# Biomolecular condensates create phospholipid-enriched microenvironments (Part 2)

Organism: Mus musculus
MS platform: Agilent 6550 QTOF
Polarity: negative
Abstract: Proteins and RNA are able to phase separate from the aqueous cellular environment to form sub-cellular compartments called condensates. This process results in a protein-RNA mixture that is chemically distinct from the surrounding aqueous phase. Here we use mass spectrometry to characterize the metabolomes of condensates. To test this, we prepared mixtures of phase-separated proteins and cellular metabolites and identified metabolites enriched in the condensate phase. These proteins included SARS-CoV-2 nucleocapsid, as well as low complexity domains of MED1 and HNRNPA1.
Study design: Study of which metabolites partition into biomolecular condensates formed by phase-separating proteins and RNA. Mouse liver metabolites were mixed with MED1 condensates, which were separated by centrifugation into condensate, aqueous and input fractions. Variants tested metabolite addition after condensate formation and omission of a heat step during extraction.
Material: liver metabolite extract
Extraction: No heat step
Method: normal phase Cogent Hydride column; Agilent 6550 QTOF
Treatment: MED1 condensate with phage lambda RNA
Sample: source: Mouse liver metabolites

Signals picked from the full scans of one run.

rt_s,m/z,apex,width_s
36,345.999,1.5e6,5
36,340.001,1.3e6,7
36,267.015,1.0e6,5
36,688.996,7.1e5,3
36,660.043,5.8e5,3
36,343.004,4.0e5,6
36,631.089,1.7e5,4
36,103.920,1.2e5,4
36,300.006,1.1e5,9
36,331.998,9.2e4,7
36,338.007,7.1e4,14
37,316.045,4.3e6,7
37,417.073,1.3e6,14
37,253.000,1.1e6,5
37,252.015,1.0e6,6
37,326.031,2.4e5,8
37,435.083,2.2e5,14
37,359.990,1.9e5,6
37,449.099,1.9e5,15
37,223.025,1.8e5,5
37,165.020,1.7e5,9
37,125.996,1.7e5,5
37,191.020,1.3e5,15
37,234.005,1.3e5,9
37,104.001,1.2e5,5
37,285.991,1.1e5,11
37,433.067,1.1e5,8
37,607.131,1.1e5,11
37,164.035,8.1e4,11
37,209.009,8.0e4,7
37,208.025,7.8e4,7
37,418.030,6.9e4,14
37,335.047,6.3e4,10
37,373.083,5.5e4,15
37,190.015,5.2e4,8
37,333.039,5.2e4,14
37,324.032,4.9e4,13
38,59.013,9.6e5,17
38,219.488,6.1e5,14
38,477.938,1.2e5,9
38,394.986,1.2e5,13
38,350.997,1.2e5,14
38,461.965,7.9e4,7
38,94.981,5.9e4,16
40,539.941,4.8e4,12
41,283.264,1.5e5,16
41,313.064,1.2e5,13
41,555.915,8.4e4,14
41,174.955,7.2e4,14
41,195.906,6.3e4,13
41,138.985,5.8e4,19
42,172.958,5.5e5,16
42,154.948,1.1e5,15
42,173.958,6.3e4,14
42,392.011,6.0e4,13
42,157.123,5.0e4,13
43,145.039,4.8e5,16
43,155.002,1.7e5,17
43,100.934,9.3e4,17
43,405.021,5.2e4,13
43,171.139,5.1e4,13
44,194.906,3.5e5,15
44,144.992,1.7e5,18
44,130.946,1.5e5,17
44,246.940,1.0e5,15
44,118.993,7.7e4,18
44,334.064,7.5e4,14
44,130.993,7.4e4,18
44,132.924,5.9e4,17
44,220.989,5.7e4,20
45,294.890,3.2e5,14
45,94.995,1.3e5,16
45,412.825,5.4e4,10
45,276.993,5.3e4,17
45,244.988,5.0e4,18
45,326.991,4.8e4,19
46,116.929,1.2e6,16
46,234.923,5.0e5,15
46,336.899,3.9e5,12
46,115.921,2.2e5,17
46,255.233,1.7e5,16
46,431.088,1.0e5,15
46,123.044,9.8e4,15
46,335.902,9.3e4,12
46,235.923,6.6e4,14
46,416.088,6.1e4,13
46,114.934,5.7e4,15
46,192.990,5.3e4,18
47,291.084,5.4e6,15
47,232.925,4.8e6,15
47,292.892,2.2e6,14
47,310.903,1.3e6,13
47,305.099,8.7e5,14
47,262.069,7.1e5,14
47,292.946,7.1e5,15
47,233.925,6.4e5,15
47,293.891,4.0e5,14
47,370.869,4.0e5,12
47,311.902,2.5e5,14
47,391.008,2.2e5,15
47,312.900,2.1e5,14
47,329.039,1.8e5,14
47,117.929,1.4e5,16
47,162.983,1.2e5,18
47,158.940,1.1e5,18
47,430.835,1.1e5,11
47,194.990,6.5e4,66
47,145.540,6.5e4,14
47,88.004,5.1e4,15
47,34.968,5.0e4,14
47,295.889,4.8e4,12
48,258.921,1.2e5,13
48,290.099,1.2e5,14
48,261.099,1.1e5,5
48,267.081,1.1e5,6
48,228.011,1.0e5,5
48,352.858,9.9e4,12
48,199.998,8.6e4,5
48,207.995,8.5e4,5
48,39.004,7.1e4,16
49,259.083,3.3e5,6
49,222.093,2.6e5,5
49,236.109,1.9e5,6
49,221.086,1.4e5,5
49,229.101,1.0e5,5
49,260.088,9.0e4,5
49,288.122,5.7e4,5
49,208.078,5.6e4,4
50,248.081,1.1e5,4
51,298.945,2.2e7,8
51,321.044,1.0e6,5
51,498.931,6.3e5,8
51,465.304,5.6e5,5
51,293.179,4.1e5,6
51,489.277,3.9e5,7
51,212.003,2.5e5,5
51,421.226,2.3e5,5
51,98.949,2.0e5,6
51,349.003,1.6e5,7
51,337.203,1.2e5,5
51,307.195,1.0e5,5
51,533.257,7.8e4,5
51,100.946,7.7e4,5
51,351.221,7.2e4,15
51,337.037,5.7e4,5
51,335.058,5.4e4,4
51,342.944,4.8e4,6
51,311.169,6.9e6,7
51,325.185,6.6e6,6
51,339.200,4.0e6,6
51,265.149,2.4e6,6
51,435.958,1.2e6,7
51,280.953,3.8e5,8
51,417.210,3.2e5,5
51,309.173,2.4e5,6
51,519.278,2.3e5,5
51,279.164,2.1e5,6
51,535.273,1.7e5,5
51,333.008,1.7e5,6
51,483.314,1.5e5,5
51,481.299,1.3e5,6
51,353.208,1.2e5,5
51,421.942,1.1e5,8
51,323.188,1.1e5,6
51,188.984,9.9e4,22
51,187.007,9.3e4,5
51,497.294,8.5e4,5
51,172.992,8.5e4,6
51,499.149,6.6e4,7
51,201.023,6.4e4,5
51,485.134,6.1e4,8
51,381.234,6.0e4,4
51,499.309,5.8e4,8
51,537.288,5.7e4,7
51,521.292,5.4e4,4
51,480.959,5.3e4,8
51,493.263,5.1e4,4
51,403.195,4.9e4,5
52,297.154,1.8e6,8
52,617.275,1.9e5,10
52,631.290,1.2e5,10
52,425.109,1.1e5,7
52,331.191,7.7e4,6
52,439.124,6.7e4,7
52,562.958,6.5e4,8
52,451.953,6.4e4,8
52,317.176,5.7e4,6
52,589.245,5.7e4,8
52,518.970,5.6e4,6
52,574.243,5.3e4,7
52,588.259,5.3e4,7
52,468.974,4.9e4,6
53,603.259,1.9e5,9
53,411.093,1.3e5,8
53,557.238,5.0e4,8
54,665.391,5.3e4,7
55,637.359,1.1e5,8
55,651.375,1.0e5,8
55,168.990,9.7e4,31
55,623.344,8.2e4,7
55,473.282,8.1e4,10
57,61.988,8.8e5,13
57,254.983,1.6e5,11
58,207.012,1.4e5,14
59,248.974,4.0e6,51
60,112.986,9.6e5,7
60,161.914,7.9e5,10
60,485.283,6.3e5,7
60,171.012,1.8e5,11
60,68.996,1.6e5,12
60,545.315,1.4e5,4
60,162.914,9.1e4,10
60,180.842,9.0e4,6
60,178.845,8.3e4,6
61,133.992,6.5e5,11
61,515.304,1.2e5,6
61,531.299,1.2e5,6
61,233.918,9.5e4,6
61,426.082,7.3e4,11
61,736.518,5.9e4,4
61,80.965,5.1e4,10
62,482.295,6.7e4,4
62,497.167,4.9e4,12
63,110.976,2.5e5,13
63,158.939,1.1e5,22
63,232.925,9.9e4,5
63,248.081,9.3e4,7
64,116.929,3.1e5,11
64,391.008,1.7e5,9
64,59.013,1.3e5,10
64,194.906,9.7e4,8
65,377.197,1.4e5,8
65,496.273,1.0e5,13
67,512.269,5.1e5,8
67,865.502,3.3e5,7
67,361.202,1.9e5,7
67,347.187,4.8e4,7
68,170.996,9.6e4,14
68,273.008,5.4e4,15
69,215.024,3.6e5,14
69,153.869,8.4e4,20
69,155.866,5.5e4,20
70,817.501,8.8e4,9
71,819.516,7.8e4,8
72,191.020,7.7e4,20
73,130.957,1.2e5,21
73,790.379,5.3e4,7
73,449.099,5.1e4,13
73,252.015,5.1e4,23
74,498.290,2.5e6,8
74,137.892,5.7e4,36
75,134.895,1.5e6,36
75,136.892,4.7e5,38
75,135.895,1.7e5,37
75,132.901,7.4e4,37
77,903.334,1.8e5,8
77,818.489,8.2e4,5
77,130.944,5.1e4,10
78,919.331,2.3e6,8
78,946.348,2.5e5,6
79,774.970,5.9e4,4
80,671.267,1.6e5,7
81,300.039,8.0e4,22
81,479.224,6.2e4,5
81,595.449,5.1e4,5
82,613.460,1.4e5,3
82,615.462,5.8e4,3
82,259.010,4.9e4,28
83,599.476,5.6e4,5
84,319.241,9.3e5,5
84,561.489,6.4e5,4
84,519.252,3.8e5,6
84,563.503,3.3e5,4
84,557.457,1.6e5,4
84,559.473,1.5e5,4
84,555.441,7.8e4,4
84,597.463,7.8e4,5
84,207.140,5.5e4,5
85,34.968,1.0e6,5
85,255.234,8.7e5,4
85,283.265,6.4e5,4
85,36.965,4.1e5,6
85,363.210,3.6e5,4
85,317.225,2.6e5,4
85,281.249,1.6e5,4
85,339.206,1.4e5,4
85,327.234,1.1e5,4
85,337.194,9.1e4,4
85,279.233,7.7e4,3
86,410.222,2.1e6,5
86,291.210,4.1e5,4
86,437.245,2.7e5,7
86,393.276,1.7e5,7
86,391.258,1.6e5,6
86,413.243,1.3e5,7
86,165.980,1.2e5,6
86,138.020,5.1e4,5
87,389.247,2.4e5,6
87,333.220,1.2e5,4
87,372.304,1.2e5,5
87,299.259,6.3e4,4
87,271.228,5.8e4,4
87,297.244,5.7e4,5
88,242.177,4.1e5,6
88,278.153,1.1e5,6
88,545.186,7.2e4,6
88,157.124,4.9e4,5
88,331.150,4.8e4,6
89,293.177,4.1e5,5
89,483.312,1.7e5,5
89,329.153,1.3e5,5
89,236.106,6.0e4,5
89,551.242,5.1e4,10
89,505.273,5.1e4,9
90,421.154,1.7e5,5
90,605.405,1.3e5,5
91,514.284,5.3e5,4
91,503.265,1.3e5,4
91,388.299,8.3e4,5
91,479.265,7.5e4,5
91,485.325,5.5e4,7
91,623.412,4.9e4,7
92,455.265,1.1e5,4
92,404.293,9.7e4,11
92,477.250,7.7e4,4
92,457.280,5.0e4,4
93,429.249,5.8e4,4
94,471.330,7.9e4,3
95,621.400,2.7e5,5
95,406.307,8.8e4,4
95,183.067,7.6e4,7
95,420.288,7.4e4,10
95,108.902,5.4e4,23
96,607.384,5.6e4,4
97,208.935,5.4e5,15
97,210.932,2.3e5,15
97,209.935,6.2e4,15
98,186.967,5.5e5,5
98,453.132,1.5e5,5
98,158.939,7.7e4,8
99,577.374,5.5e4,6
99,579.389,5.2e4,5
100,629.333,2.0e5,5
100,241.012,1.6e5,25
101,498.290,8.9e5,5
102,631.348,2.5e5,4
102,80.965,2.3e5,6
102,152.003,1.4e5,6
102,163.019,1.2e5,6
102,110.976,1.2e5,12
102,509.289,9.2e4,5
102,136.007,6.6e4,5
103,514.285,1.2e7,4
103,305.100,8.9e5,152
103,497.168,7.0e5,5
103,512.269,6.5e5,4
103,885.549,3.4e5,4
103,773.533,3.3e5,5
103,747.518,3.1e5,4
103,124.991,3.1e5,5
103,555.273,2.7e5,5
103,619.289,2.5e5,4
103,290.100,1.6e5,72
103,745.503,1.5e5,5
103,166.018,1.4e5,6
103,483.151,1.3e5,5
103,530.279,1.1e5,4
103,719.486,9.7e4,5
103,447.134,8.7e4,4
103,531.277,8.7e4,5
103,857.518,8.5e4,5
103,571.165,7.2e4,4
103,511.182,6.8e4,5
103,883.533,6.3e4,5
103,599.320,5.7e4,4
103,196.029,5.3e4,5
104,262.069,8.5e5,22
104,188.982,4.1e5,4
104,248.081,3.9e5,5
104,220.988,2.0e5,4
104,170.991,1.8e5,4
104,238.979,1.3e5,4
104,270.985,9.7e4,4
104,252.998,9.6e4,30
104,241.073,8.1e4,5
104,202.998,6.8e4,5
104,285.001,5.1e4,9
105,153.869,2.4e5,8
105,806.375,2.1e5,10
105,138.985,1.9e5,6
105,155.866,1.7e5,8
106,226.997,4.2e6,20
106,255.233,3.8e5,11
106,283.264,2.3e5,11
106,142.998,2.2e5,22
106,173.009,2.1e5,22
106,403.066,2.1e5,8
106,208.986,1.1e5,23
106,129.019,1.1e5,27
106,99.009,1.0e5,23
